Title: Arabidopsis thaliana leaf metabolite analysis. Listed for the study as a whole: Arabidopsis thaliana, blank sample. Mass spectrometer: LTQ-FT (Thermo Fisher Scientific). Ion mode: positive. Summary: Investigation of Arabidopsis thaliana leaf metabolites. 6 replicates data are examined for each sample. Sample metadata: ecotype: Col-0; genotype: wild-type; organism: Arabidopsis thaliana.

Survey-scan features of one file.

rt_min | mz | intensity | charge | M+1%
54.54 | 635.392 | 3.2e4 | - | -
54.54 | 235.178 | 2.6e4 | - | -
54.54 | 271.190 | 9.5e3 | - | -
54.57 | 1123.828 | 1.2e4 | - | -
54.62 | 1124.779 | 1.0e4 | - | -
54.63 | 1110.664 | 1.4e4 | - | -
54.65 | 379.039 | 8.9e3 | - | -
54.68 | 1122.643 | 1.7e4 | - | -
54.71 | 271.189 | 3.2e4 | - | -
54.71 | 821.407 | 1.3e4 | - | -
54.72 | 1082.613 | 1.4e4 | - | -
54.74 | 1123.537 | 8.4e3 | - | -
54.74 | 608.268 | 6.7e3 | - | -
54.75 | 378.039 | 6.5e3 | - | -
54.86 | 1109.664 | 1.9e4 | - | -
54.86 | 839.492 | 9.1e3 | - | -
54.89 | 811.416 | 1.4e4 | - | -
54.89 | 1123.500 | 6.4e3 | - | -
54.90 | 1139.599 | 8.7e3 | - | -
54.93 | 1141.659 | 2.5e4 | 1 | 38
54.95 | 1110.662 | 1.2e4 | - | -
54.98 | 1127.691 | 2.0e4 | - | -
55.06 | 1118.722 | 2.2e4 | 1 | 79
55.06 | 311.995 | 1.4e4 | - | -
55.06 | 605.249 | 1.2e4 | - | -
55.06 | 311.001 | 5.9e3 | - | -
55.06 | 309.004 | 5.8e3 | - | -
55.17 | 609.281 | 1.5e4 | - | -
55.17 | 365.105 | 6.2e3 | - | -
55.20 | 787.476 | 6.3e3 | 1 | 44
55.24 | 513.968 | 6.9e3 | - | -
55.26 | 346.010 | 2.9e3 | - | -
55.27 | 381.080 | 1.1e4 | - | -
55.29 | 381.084 | 1.9e3 | - | -
55.30 | 625.276 | 4.4e3 | - | -
55.30 | 641.271 | 4.1e3 | - | -
55.32 | 383.965 | 6.8e3 | - | -
55.45 | 421.921 | 1.7e4 | - | -
55.46 | 405.947 | 1.0e4 | - | -
55.56 | 840.384 | 1.9e4 | 2 | 79
55.56 | 848.372 | 1.8e4 | 2 | 99
55.56 | 821.408 | 1.3e4 | 2 | 109
55.58 | 829.393 | 3.4e4 | 2 | 114
55.58 | 810.466 | 7.2e3 | - | -
55.58 | 1124.631 | 6.7e3 | - | -
55.59 | 1001.892 | 9.4e3 | - | -
55.59 | 265.953 | 7.5e3 | - | -
55.61 | 553.597 | 3.4e4 | - | -
55.61 | 810.890 | 2.3e4 | - | -
55.63 | 1125.687 | 1.6e4 | - | -
55.63 | 810.886 | 1.3e4 | 2 | 59
55.63 | 811.016 | 8.4e3 | - | -
55.63 | 810.362 | 5.3e3 | - | -
55.64 | 311.995 | 2.9e4 | - | -
55.64 | 610.270 | 1.5e4 | - | -
55.68 | 265.953 | 2.0e4 | - | -
55.68 | 953.430 | 1.3e4 | - | -
55.69 | 808.406 | 1.5e4 | - | -
55.71 | 267.951 | 2.7e4 | - | -
55.71 | 265.954 | 2.2e4 | - | -
55.72 | 609.263 | 2.2e4 | - | -
55.72 | 610.293 | 1.9e4 | - | -
55.77 | 1101.644 | 1.0e4 | - | -
55.80 | 609.313 | 6.8e3 | - | -
55.82 | 625.276 | 1.3e4 | - | -
55.82 | 811.389 | 1.1e4 | - | -
55.83 | 1102.648 | 6.3e3 | - | -
55.86 | 311.995 | 2.7e4 | - | -
55.86 | 235.181 | 9.2e3 | - | -
55.92 | 309.004 | 1.2e4 | - | -
55.99 | 1256.512 | 1.3e4 | - | -
55.99 | 607.275 | 7.0e3 | - | -
56.00 | 311.995 | 2.3e4 | - | -
56.00 | 267.951 | 2.0e4 | - | -
56.04 | 308.006 | 2.4e4 | - | -
56.04 | 609.309 | 2.4e4 | - | -
56.07 | 265.954 | 2.2e4 | - | -
56.09 | 311.001 | 1.1e4 | - | -
56.13 | 830.391 | 1.2e4 | - | -
56.19 | 310.000 | 1.3e4 | - | -
56.19 | 235.181 | 8.2e3 | - | -
56.21 | 810.888 | 1.6e4 | - | -
56.21 | 269.948 | 7.1e3 | - | -
56.21 | 810.463 | 4.7e3 | - | -
56.23 | 1255.510 | 1.5e4 | - | -
56.24 | 609.264 | 3.1e4 | - | -
56.24 | 553.930 | 1.5e4 | - | -
56.24 | 309.004 | 1.3e4 | - | -
56.24 | 609.313 | 6.1e3 | - | -
56.27 | 265.954 | 1.9e4 | - | -
56.27 | 810.864 | 7.3e3 | - | -
56.29 | 267.951 | 1.3e4 | - | -
56.44 | 265.954 | 2.3e4 | - | -
56.47 | 1101.644 | 7.4e3 | - | -
56.54 | 308.003 | 1.2e4 | - | -
56.56 | 265.954 | 1.9e4 | - | -
56.56 | 626.344 | 9.4e3 | - | -
56.56 | 235.181 | 7.2e3 | - | -
56.56 | 269.948 | 6.9e3 | - | -
56.56 | 280.006 | 5.7e3 | - | -
56.58 | 1101.640 | 9.1e3 | - | -
56.63 | 810.888 | 1.5e4 | - | -
56.64 | 307.996 | 7.3e3 | - | -
56.64 | 609.310 | 5.4e3 | - | -
56.71 | 553.271 | 6.4e3 | - | -
56.72 | 953.440 | 1.4e4 | - | -
56.72 | 269.948 | 9.6e3 | - | -
56.78 | 609.252 | 5.2e3 | - | -
56.82 | 265.954 | 2.3e4 | - | -
56.85 | 953.418 | 1.3e4 | - | -
56.86 | 647.236 | 7.9e3 | - | -
